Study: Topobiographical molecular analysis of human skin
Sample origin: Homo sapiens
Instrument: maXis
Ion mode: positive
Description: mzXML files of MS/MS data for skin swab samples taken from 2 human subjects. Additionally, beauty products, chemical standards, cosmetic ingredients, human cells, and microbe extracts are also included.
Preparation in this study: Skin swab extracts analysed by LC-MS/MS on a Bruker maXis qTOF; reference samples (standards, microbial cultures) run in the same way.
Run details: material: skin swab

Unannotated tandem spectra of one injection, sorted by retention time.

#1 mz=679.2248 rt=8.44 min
105.0274	2
129.0578	2
145.1008	2
171.1102	2
177.0875	3
186.8988	2
233.0779	2
272.1990	2
305.2068	2
335.2003	3
336.7527	2
337.1021	58
338.1070	11
340.1103	2
345.1447	2
365.1335	100
365.3290	2
366.1356	29
367.1436	6
414.3094	3
631.5098	2
677.4741	2

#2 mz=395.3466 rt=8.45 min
97.1013	20
105.0663	47
109.0974	26
121.0985	25
131.0827	22
133.0979	45
145.0993	84
147.1156	58
159.1153	100
161.1305	26
179.1769	21
187.1445	23
195.1207	35
199.1459	32
241.1938	20
255.2109	26
275.2711	35
287.2758	22
289.2824	23
290.2908	19
313.2831	26
393.2927	19

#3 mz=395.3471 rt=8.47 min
95.0814	19
105.0676	28
107.0833	20
119.0823	23
131.0836	26
133.0994	53
135.1133	16
137.1284	16
145.1004	100
147.1141	51
159.1142	59
173.1282	32
187.1441	24
199.1456	18
201.1628	19
213.1629	20
215.1780	17
241.1909	22
255.2085	25
275.2708	30
289.2863	17
301.2853	18

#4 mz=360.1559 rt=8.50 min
105.0313	31
106.0371	3
119.0812	3
163.0731	100
164.0764	15
164.0968	3
219.1275	3
255.1904	3
297.0683	2
318.1901	2
345.2224	2

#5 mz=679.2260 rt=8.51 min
337.1029	59
338.1087	9
339.1085	4
341.2626	2
365.1324	100
366.1382	32
377.2119	2

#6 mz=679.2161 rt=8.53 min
101.0579	2
214.1501	2
217.1368	2
301.2154	2
337.1005	52
337.1764	2
338.1060	6
338.1591	2
339.1038	3
361.2277	2
365.1334	100
366.1379	26
411.9337	2
420.2229	2
423.3547	2
663.3994	2
676.4597	2
677.4755	4

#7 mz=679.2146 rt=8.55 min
135.1173	2
177.0909	3
186.2365	2
269.7188	2
283.2643	4
337.1024	61
338.1078	12
339.1149	3
365.1335	100
366.1366	25
367.1418	3

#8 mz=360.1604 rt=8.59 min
105.0328	41
106.0357	5
107.9696	3
123.0427	3
126.9794	3
163.0735	100
164.0775	19
165.0787	3
227.1220	3

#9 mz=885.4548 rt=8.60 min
105.0308	86
109.0984	50
112.0861	42
177.0897	60
179.0945	44
184.8850	42
197.1162	42
253.1524	42
267.1388	42
344.2112	44
367.1404	42
377.1920	44
502.9241	42
545.2298	100
563.3531	60
578.3096	50
599.2714	84
639.4960	48
659.4827	42
763.4458	54
786.5120	48
882.4953	44

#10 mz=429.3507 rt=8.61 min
105.0723	48
107.0810	57
157.0951	42
166.1689	60
192.9358	42
205.1033	52
215.1375	48
231.1668	50
233.1237	50
234.1052	52
240.1702	48
251.0478	45
261.2574	62
384.3469	62
385.0878	48
393.3542	45
395.3657	48
411.3604	45
411.4254	65
412.3494	100
415.1560	50
427.0362	50

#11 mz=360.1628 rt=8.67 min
105.0314	30
106.0332	2
107.9675	2
117.0677	2
162.9839	2
163.0732	100
163.1406	3
164.0753	14
165.0775	3
177.1574	2
215.1228	2
221.1156	3
312.2036	3
317.2049	3

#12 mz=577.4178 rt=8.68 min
115.1087	23
116.1081	15
117.0884	19
117.1150	16
173.1533	19
234.1751	17
241.1994	25
261.1056	18
272.1964	15
328.7705	16
337.1001	52
337.3150	15
338.1055	29
365.1316	52
481.8678	16
568.9323	100
569.4289	72
569.9311	35
571.4111	34
571.4697	15
571.9096	18
575.4249	18

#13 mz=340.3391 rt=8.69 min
105.0311	47
141.1101	6
162.1442	7
163.0728	70
164.0790	5
177.0861	6
182.8845	6
237.1112	7
254.1149	6
256.2587	5
267.0121	5
277.9102	5
287.2073	6
291.1528	5
336.7275	6
337.1041	8
338.1056	100
338.1760	7
338.2542	6

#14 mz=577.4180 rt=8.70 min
115.1097	23
117.0886	25
173.1507	54
231.1913	20
261.1098	14
267.1595	25
269.7202	15
272.1970	16
277.2062	14
298.7369	14
337.1015	39
338.1023	20
339.1104	20
365.1338	21
409.3310	16
436.9036	13
561.4254	14
568.9320	100
569.4349	68
569.9382	37
571.4102	27
572.4227	14

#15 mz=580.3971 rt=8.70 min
115.1111	15
117.0893	33
128.1516	14
173.1521	26
175.1270	19
231.1948	22
241.1914	14
243.1837	15
269.7219	15
270.2184	17
337.1070	19
388.7757	17
568.9319	48
569.4272	32
569.9351	21
571.4081	41
571.9083	20
572.4244	24
577.4450	100
577.9463	59
578.4451	43
578.7612	15

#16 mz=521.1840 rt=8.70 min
177.0913	100
214.8839	41
227.1310	41
365.1356	39
377.1930	48
404.2824	43
519.3999	35

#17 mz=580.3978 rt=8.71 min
173.1517	52
174.1542	19
185.1303	17
214.1528	16
231.1957	13
233.1727	17
234.1768	14
243.1759	24
272.1956	14
289.2364	13
330.2401	18
337.0985	18
568.9316	82
569.4321	56
569.9313	22
571.4105	30
571.9130	36
572.4125	15
577.4484	100
577.9445	99
578.3918	16
578.4476	68

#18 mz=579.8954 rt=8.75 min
115.1122	19
160.1177	9
173.1517	30
174.1548	15
212.1849	10
214.1501	9
243.1650	9
289.2420	12
327.7530	13
338.1022	12
347.2704	10
417.8014	10
568.3953	10
568.9298	44
569.4315	34
569.9298	29
571.4058	13
572.4127	10
576.6012	11
576.9416	20
577.4462	100
577.9454	81

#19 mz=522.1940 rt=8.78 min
145.1200	96
149.0794	78
151.0008	70
237.1724	85
246.1286	74
271.9697	82
282.2723	70
301.8438	93
321.0337	70
321.8571	70
336.2862	100
429.2617	93
478.4438	82
479.3139	70
481.4055	89
496.8520	74
498.3155	85
519.4294	82
520.3814	70

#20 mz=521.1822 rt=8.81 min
105.0306	86
146.9340	83
149.1304	79
161.1306	72
166.0869	79
178.0917	76
217.1222	76
243.1403	72
250.1499	79
251.0508	79
259.9104	69
270.3132	83
299.9470	69
311.9510	72
322.1212	72
396.9605	72
441.3494	100
477.3057	83
503.3189	79
518.3788	83
519.3588	97
519.4036	79

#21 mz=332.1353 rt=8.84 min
105.0327	40
107.9642	4
148.8561	5
149.0575	100
149.0987	5
150.0623	12
185.0769	5
282.8972	4
315.1192	4

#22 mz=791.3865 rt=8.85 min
132.9857	8
150.0641	10
151.1059	7
173.1476	6
173.9884	7
250.1687	7
276.8275	7
279.1578	8
309.2764	14
312.7556	9
337.1020	100
338.1067	14
341.2629	7
347.2647	7
365.1305	7
368.2117	7
481.3576	9
607.5455	7
720.5880	7
725.4475	8
788.5527	11
789.6044	7

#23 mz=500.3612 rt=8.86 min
95.0482	7
123.1200	8
166.0895	8
175.0133	100
176.0172	10
177.0880	18
178.0903	8
203.0471	8
210.1309	7
229.0738	7
233.0752	7
264.0963	6
296.8561	6
315.1705	44
316.1748	18
365.1347	9
455.3260	24
456.3290	15
457.3287	7
461.3148	8
497.2689	6
500.3573	10

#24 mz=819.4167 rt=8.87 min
135.1150	5
145.0674	6
167.0646	6
177.0941	5
289.1379	5
289.2224	5
343.2677	6
352.2137	6
361.8531	5
364.1297	6
365.1331	100
366.1370	35
367.1397	8
396.2756	7
441.1947	5
455.3163	5
505.2499	6
540.5056	5
564.0574	5
658.6714	5
672.2316	5
817.3918	11

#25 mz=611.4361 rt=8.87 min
110.0975	9
115.1099	9
173.1537	7
174.1545	9
175.1311	7
185.1311	10
189.1072	12
214.1525	11
231.1924	9
243.1742	7
244.1800	7
267.1567	7
272.1950	8
277.2128	11
285.2146	6
295.2267	8
401.2144	7
423.3585	100
424.3642	18
426.3752	7
608.9390	12
609.4377	11

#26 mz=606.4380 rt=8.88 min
115.1075	15
116.1124	17
173.1504	34
174.1588	12
175.1283	13
233.1730	10
261.1081	13
269.7090	13
298.7326	18
365.1373	32
366.1375	15
405.3162	13
423.3617	32
586.4400	13
597.9493	69
598.4551	100
598.9575	18
599.4620	18
600.4286	40
600.9349	22
601.4362	19
604.5303	12

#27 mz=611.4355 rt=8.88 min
115.1087	19
121.1009	11
161.0978	11
173.1502	11
174.1563	19
177.0906	14
185.1327	17
189.1672	14
214.1502	35
231.1946	15
233.1685	17
243.1750	23
272.1969	17
277.2168	15
294.1764	11
295.2276	16
371.2373	14
387.2678	16
423.3593	100
424.3640	41
608.9463	28
609.4394	17

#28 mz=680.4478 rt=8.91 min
150.9935	2
199.0861	3
261.1119	2
283.2569	2
327.0740	7
328.0806	3
337.1026	60
338.1046	14
339.1040	4
365.1334	100
366.1359	22
367.1386	6
368.7764	2
383.1410	5
384.1399	5
439.2000	9
440.2004	3
495.2602	6
496.2561	2
607.3974	2
663.4471	8
664.4554	6

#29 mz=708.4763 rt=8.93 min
128.9519	2
155.1233	2
155.1406	3
200.8575	2
251.0458	3
327.0789	4
329.1135	3
365.1343	100
366.1378	26
367.1359	10
383.1388	6
395.0340	2
439.2020	11
440.2062	4
495.2601	3
496.2628	2
608.3915	2
663.4477	11
664.4517	7
665.4515	5
692.4597	3
705.8228	2

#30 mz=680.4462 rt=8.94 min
147.1149	3
251.0474	3
327.0751	10
328.0804	4
337.1017	54
338.1080	11
363.1744	3
365.1339	100
366.1367	31
367.1410	4
383.1366	17
384.1402	5
439.2002	14
440.2043	4
441.2013	3
495.2667	6
607.3943	5
608.3922	3
663.4526	37
664.4518	17
665.4518	5
676.5950	3

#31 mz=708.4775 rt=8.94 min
117.0700	3
175.1286	2
224.2281	2
234.2028	2
269.7221	2
327.0786	9
328.0811	4
345.2377	2
365.1335	100
366.1356	25
367.1432	4
383.1373	13
384.1462	3
412.3781	2
439.1999	15
440.2000	6
495.2654	10
496.2586	3
533.4156	2
607.3871	3
663.4537	16
664.4536	5

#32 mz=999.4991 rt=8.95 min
165.9257	7
221.0746	8
233.1118	6
245.1255	9
250.1438	7
257.0744	7
337.1016	100
338.1081	20
339.1089	8
365.1397	7
388.2666	8
399.2359	5
407.8846	6
496.2588	6
544.3306	6
673.5419	8
685.4290	19
686.4399	12
933.8751	7

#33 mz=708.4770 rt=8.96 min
233.0723	2
269.2568	2
307.1138	4
327.0766	5
337.0927	3
365.1346	100
366.1366	28
367.1374	5
383.1395	14
384.1393	6
439.1997	18
440.1986	10
441.2179	2
495.2612	8
496.2632	6
607.3922	5
609.3762	2
663.4516	25
664.4500	16
665.4523	3

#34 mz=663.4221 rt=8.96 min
147.1149	21
193.1256	13
261.1483	17
272.1962	18
273.1812	13
298.9254	13
299.2314	16
327.0750	100
328.0865	26
357.7803	14
365.1299	33
383.1370	71
384.1432	23
439.1989	48
440.2050	28
441.2016	14
540.4087	14
551.3296	16
563.3967	15
607.3900	42
608.3936	22
661.4953	14

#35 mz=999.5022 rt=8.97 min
107.0852	4
190.1614	4
241.2037	3
323.2821	4
337.1018	100
338.1060	24
339.1065	4
354.3251	3
421.2306	3
430.3002	2
515.3824	3
586.3531	4
685.4261	8
685.5585	2
686.4389	11
687.4362	3
691.9733	3
723.4093	3
996.6083	2

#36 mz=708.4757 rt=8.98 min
243.0982	2
251.0419	3
307.1113	2
327.0803	7
365.1342	100
365.1948	2
366.1367	26
367.1398	4
383.1390	12
384.1414	4
439.1998	17
440.2033	5
495.2642	8
496.2678	4
607.3887	4
663.4532	24
664.4522	12
665.4615	4

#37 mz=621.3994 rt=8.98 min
108.0771	61
115.1121	72
125.0912	67
149.0916	53
175.1284	58
277.1419	58
308.1562	61
317.2087	56
321.2333	53
326.0045	53
335.8890	72
337.0981	58
344.0960	53
365.1251	64
369.2159	58
405.3267	53
423.3589	64
449.0469	61
534.8673	56
545.9549	53
619.4056	86
619.4767	100

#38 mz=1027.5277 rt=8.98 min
145.9596	4
201.1619	4
343.2050	3
363.9589	4
365.1334	100
366.1385	33
367.1436	11
369.1624	3
439.1920	3
496.2727	5
525.9660	3
664.4649	5
665.4666	3
685.4310	14
686.4375	7
687.4374	2
688.4421	4
703.4371	4
703.4739	3
979.6187	3
1006.3132	3

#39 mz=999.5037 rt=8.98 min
115.1121	3
241.1912	3
274.0558	3
275.9021	3
299.0559	3
317.0034	3
320.1866	3
337.1017	100
338.1044	25
339.1076	4
353.2031	3
365.1260	3
493.8432	4
589.9595	3
647.3873	3
685.4313	19
686.4382	10
687.4323	7
690.5094	3
712.7802	3
883.7781	3
946.6894	3

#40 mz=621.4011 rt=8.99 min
223.8945	62
226.9512	56
244.1861	69
265.2444	62
270.7186	56
279.1843	59
288.2088	56
307.1064	85
313.2762	72
327.7548	59
365.1225	77
452.3473	56
481.3924	59
553.8196	67
568.4379	56
606.6342	62
617.9542	59
618.3012	69
618.4453	59
619.3438	64
619.4031	100
619.4909	56

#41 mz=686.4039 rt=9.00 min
109.0984	46
135.1126	44
139.0722	44
159.1230	52
173.1515	44
179.0306	46
182.8872	44
224.1624	46
233.1813	54
267.1160	44
291.2240	52
337.0959	73
351.1546	44
365.1356	48
371.2393	56
417.1879	48
503.3030	46
604.2909	46
609.3943	56
666.4537	100
678.5089	48
684.5329	46

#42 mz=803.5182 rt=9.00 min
106.0384	9
112.0852	34
115.0736	8
121.1009	11
128.9450	11
141.1112	100
142.1184	12
191.0615	10
201.9154	9
243.1681	8
262.2480	8
337.1057	11
353.2253	9
439.2061	20
440.1973	9
496.2682	16
551.3326	11
733.5038	12
734.5146	12
797.9612	13
799.6035	9
800.1201	9

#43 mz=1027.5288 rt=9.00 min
147.1123	3
217.0342	2
218.9275	2
251.0437	2
284.2398	3
337.1106	5
364.8810	3
365.1337	100
366.1373	22
367.1444	3
368.2154	2
384.1395	3
433.2418	2
441.2153	3
453.2992	2
528.7096	2
617.4501	2
664.4559	5
665.4561	3
685.4294	13
686.4365	4
687.4390	5

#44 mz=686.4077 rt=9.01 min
157.1221	67
159.1179	59
175.1310	87
206.1353	59
213.1155	59
214.1529	67
271.2619	62
276.8604	67
329.0800	82
347.2386	79
351.7247	72
365.1342	100
373.0534	62
408.2737	59
473.3561	64
498.2887	64
641.4515	69
665.4584	82
666.4518	72
683.5190	64
683.9626	69
684.5007	82

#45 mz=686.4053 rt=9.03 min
75.0309	58
157.1264	47
175.1336	44
185.1364	53
196.1598	49
205.1061	56
245.1408	44
251.2043	51
264.1769	51
269.7022	44
306.9043	58
331.2012	51
365.1264	47
366.1353	47
367.1350	51
384.1380	67
662.4318	49
665.4530	100
666.4625	89
674.9814	49
683.5014	47
684.4983	60

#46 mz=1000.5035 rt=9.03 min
115.1120	7
117.0828	5
231.2272	5
267.2524	5
269.0757	8
284.8099	5
286.7559	5
301.3051	5
308.7985	5
335.1750	7
335.2178	5
337.1021	100
338.1039	20
338.1591	10
341.1123	6
355.1148	5
359.1689	5
373.0995	5
554.2595	6
685.4371	26
686.4314	13
795.9070	5

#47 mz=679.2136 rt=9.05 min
251.0455	2
271.1571	2
327.0736	10
337.1021	75
338.1036	11
339.1031	2
365.1337	100
365.2288	2
366.1376	22
367.1415	3
383.1396	14
439.2015	13
440.2038	7
495.2626	9
496.2663	3
607.3905	5
608.3968	3
663.4504	49
664.4536	22
665.4567	6
676.6099	2
677.4457	2

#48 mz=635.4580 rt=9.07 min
115.1089	43
117.0913	70
173.1501	57
199.1058	42
209.1147	38
231.1983	62
269.7137	42
284.2766	38
291.2138	45
301.2154	53
327.7548	68
337.1012	53
359.7532	42
365.1331	67
366.1412	52
371.2567	43
413.3795	40
588.7477	40
601.4175	60
626.9771	100
627.4628	65
632.5700	47

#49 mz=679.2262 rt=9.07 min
175.1321	3
283.2639	2
295.1981	2
327.0754	6
328.0841	3
337.1026	48
338.1040	10
365.1328	100
366.1371	23
367.1404	3
383.1372	11
384.1376	3
385.1384	3
439.1985	10
440.2043	5
495.2593	5
607.3856	2
640.4601	3
663.4490	20
664.4554	10
665.4562	3
677.4856	2

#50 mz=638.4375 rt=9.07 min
173.1508	29
174.1536	12
214.1504	12
231.1937	21
257.0359	14
273.1940	14
293.1713	12
298.7399	24
337.1074	16
385.7942	13
407.3062	12
626.9756	30
627.4741	23
627.9791	26
629.4614	29
630.4538	15
635.4872	100
635.8082	15
635.9886	89
636.4883	73
636.7838	13
636.9008	19

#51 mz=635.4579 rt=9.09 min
115.1092	46
117.0894	47
139.1167	21
173.1496	48
217.0283	17
231.1892	46
232.2017	25
233.1710	26
269.7224	19
283.2628	26
327.7633	19
337.1032	30
338.0998	26
487.3312	26
534.0487	22
626.9736	100
627.4762	77
627.9760	28
628.4825	27
629.4537	30
629.9473	36
633.4177	28

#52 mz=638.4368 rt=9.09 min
115.1099	12
117.0892	21
173.1496	21
174.1509	9
185.1283	6
233.1730	14
241.1941	10
270.7120	10
337.1047	14
427.3010	7
445.3047	8
606.0172	7
626.9708	8
627.4771	17
627.9750	17
628.4774	11
629.4497	12
630.4551	8
634.9923	8
635.4855	100
635.9866	92
636.4910	50

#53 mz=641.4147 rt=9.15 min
115.1077	10
173.1516	16
233.1721	9
243.1755	9
292.8955	5
329.2646	5
333.2014	5
337.1026	6
366.1377	5
427.2989	5
502.3488	7
564.3921	6
629.4475	7
629.9564	9
630.4517	6
637.4846	8
637.9651	79
638.4641	100
638.8027	5
638.9659	55
639.1372	7
639.4702	22

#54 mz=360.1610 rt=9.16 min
105.0326	25
106.0355	3
125.0933	2
163.0735	100
164.0758	14
165.0826	2
221.1141	2

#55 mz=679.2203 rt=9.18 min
142.1203	2
337.1025	58
338.1046	15
339.1018	3
365.1327	100
366.0268	3
366.1359	19
366.2039	2
367.1414	3
385.8020	2
439.2079	2
663.4410	3
664.4459	2
676.6141	2

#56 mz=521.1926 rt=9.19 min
105.0282	73
106.0630	77
130.0309	100
134.0862	63
145.1224	63
165.0814	73
178.0902	63
212.1299	73
223.1455	80
234.0505	73
276.1629	63
313.1601	77
349.1605	67
351.2887	73
364.1750	70
364.8848	63
365.1405	63
378.1783	77
455.3291	83
477.3037	63
482.2827	70
503.3165	73

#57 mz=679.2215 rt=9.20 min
283.2597	2
327.0768	2
337.1027	45
338.1043	12
339.1108	3
365.1338	100
366.1363	23
367.1369	5
663.4496	2

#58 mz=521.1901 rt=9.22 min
104.9562	89
133.1005	100
151.1133	85
177.0886	70
181.9475	85
236.9338	70
266.8758	74
289.2462	82
337.1292	74
353.8798	78
362.8940	78
365.1354	70
369.6783	85
369.8886	70
399.1819	93
448.3058	74
459.2025	74
482.8203	78
502.1088	74
518.8273	82
519.2994	70
519.3984	48

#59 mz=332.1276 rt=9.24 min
105.0318	31
106.0332	10
107.9675	11
149.0580	100
150.0611	8
165.0074	5
180.1417	5
209.1119	6
268.8769	5
329.2432	5

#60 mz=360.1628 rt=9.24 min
105.0322	37
106.0339	2
123.9375	2
151.0986	2
163.0736	100
164.0766	13
165.0752	4
179.1451	2
312.3445	2
325.1972	3
327.2117	2
